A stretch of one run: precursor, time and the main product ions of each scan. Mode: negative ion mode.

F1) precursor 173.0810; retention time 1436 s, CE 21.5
Mass       RA
59.012     8
111.080    47
115.919    10
116.927    13
137.892    6
173.081    100

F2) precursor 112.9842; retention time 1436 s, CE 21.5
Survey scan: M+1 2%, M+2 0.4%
Mass       RA
68.994     100
112.984    10

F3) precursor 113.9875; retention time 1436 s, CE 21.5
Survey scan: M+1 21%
Mass       RA
57.033     4
68.994     100
69.998     91
71.007     12
97.930     14
113.987    19

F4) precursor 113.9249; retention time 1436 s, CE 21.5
Mass       RA
68.994     95
69.998     81
97.930     9
113.925    100

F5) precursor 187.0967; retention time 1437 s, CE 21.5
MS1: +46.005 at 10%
Mass       RA
99.924     5
104.949    3
113.925    6
115.919    5
125.096    44
142.897    11
142.928    4
143.897    15
158.892    12
159.893    21
160.097    4
187.097    100

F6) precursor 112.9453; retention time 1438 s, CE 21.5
Mass       RA
68.994     100

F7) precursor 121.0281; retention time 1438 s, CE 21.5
Mass       RA
57.933     3
57.990     3
94.028     4
121.028    100

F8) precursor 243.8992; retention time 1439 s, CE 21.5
Mass       RA
70.921     32
108.009    30
115.919    53
119.137    31
158.974    100
160.088    32
194.118    38
200.851    80

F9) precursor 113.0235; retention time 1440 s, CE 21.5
Mass       RA
68.994     100

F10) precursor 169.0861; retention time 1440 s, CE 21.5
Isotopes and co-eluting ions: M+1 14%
Mass       RA
61.963     6
71.049     6
125.096    100
169.086    30

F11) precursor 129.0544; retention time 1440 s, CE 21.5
Mass       RA
65.938     13
69.936     63
69.941     100
85.028     35
99.924     43
129.055    17

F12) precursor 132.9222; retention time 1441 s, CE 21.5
Mass       RA
69.992     5
100.932    6
115.919    100
132.922    20

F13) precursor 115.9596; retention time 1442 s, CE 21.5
Mass       RA
97.930     5
99.924     100
115.959    5

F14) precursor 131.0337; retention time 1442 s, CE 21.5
Mass       RA
85.064     5
87.044     24
98.938     9
99.924     52
113.925    100
131.034    10

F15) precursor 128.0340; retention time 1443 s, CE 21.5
Mass       RA
67.752     13
70.795     92
89.292     13
109.662    15
128.034    100

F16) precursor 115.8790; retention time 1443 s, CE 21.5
Mass       RA
99.924     100
115.876    5

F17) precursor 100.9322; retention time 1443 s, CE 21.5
Mass       RA
99.924     34
100.901    1
100.925    40
100.932    100
100.967    1

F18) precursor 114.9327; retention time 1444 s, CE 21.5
Mass       RA
68.994     20
97.930     9
99.924     54
114.933    100

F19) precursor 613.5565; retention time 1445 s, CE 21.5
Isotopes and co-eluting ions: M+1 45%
Mass       RA
115.087    1
197.219    1
232.989    1
319.999    2
569.563    7
613.557    100

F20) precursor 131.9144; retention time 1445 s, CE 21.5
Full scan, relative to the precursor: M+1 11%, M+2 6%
Mass       RA
70.256     7
99.924     10
100.932    6
115.919    100

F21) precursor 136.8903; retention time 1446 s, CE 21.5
Mass       RA
52.039     1
93.033     13
93.044     6
136.890    100

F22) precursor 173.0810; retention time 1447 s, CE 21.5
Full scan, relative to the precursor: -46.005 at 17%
Mass       RA
59.012     11
70.095     66
99.924     12
100.943    8
111.080    47
116.927    13
120.960    6
129.878    11
173.081    100

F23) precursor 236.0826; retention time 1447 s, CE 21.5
Mass       RA
91.930     14
103.919    13
148.871    10
154.998    10
174.009    22
176.024    71
178.040    100
190.928    15
203.941    14
204.940    22
236.081    31

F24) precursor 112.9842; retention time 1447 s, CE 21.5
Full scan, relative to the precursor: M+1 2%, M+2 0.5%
Mass       RA
68.994     100
112.984    10

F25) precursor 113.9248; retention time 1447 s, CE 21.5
Mass       RA
68.994     61
69.998     51
97.930     11
113.925    100

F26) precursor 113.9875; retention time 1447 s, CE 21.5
Mass       RA
68.994     100
69.998     83
97.930     18
113.988    20

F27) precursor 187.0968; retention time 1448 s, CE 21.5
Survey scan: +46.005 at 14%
Mass       RA
99.924     5
103.853    4
113.926    5
115.919    5
125.096    43
142.897    11
143.898    14
158.892    12
159.893    23
187.097    100

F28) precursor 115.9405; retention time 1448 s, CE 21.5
Mass       RA
70.443     18
99.924     100

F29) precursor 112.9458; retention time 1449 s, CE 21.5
Mass       RA
68.994     100

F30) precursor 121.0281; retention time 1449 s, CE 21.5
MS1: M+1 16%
Mass       RA
53.205     3
53.888     3
69.720     9
69.724     29
97.401     3
121.028    100

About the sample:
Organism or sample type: Solanum lycopersicum
Mass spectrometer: Thermo Q Exactive Plus Orbitrap
Method: C30 reversed phase, negative mode
Extract: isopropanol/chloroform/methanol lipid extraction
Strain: Moneymaker
Treatment: hypoxia (48 h waterlogging)
Material: roots
This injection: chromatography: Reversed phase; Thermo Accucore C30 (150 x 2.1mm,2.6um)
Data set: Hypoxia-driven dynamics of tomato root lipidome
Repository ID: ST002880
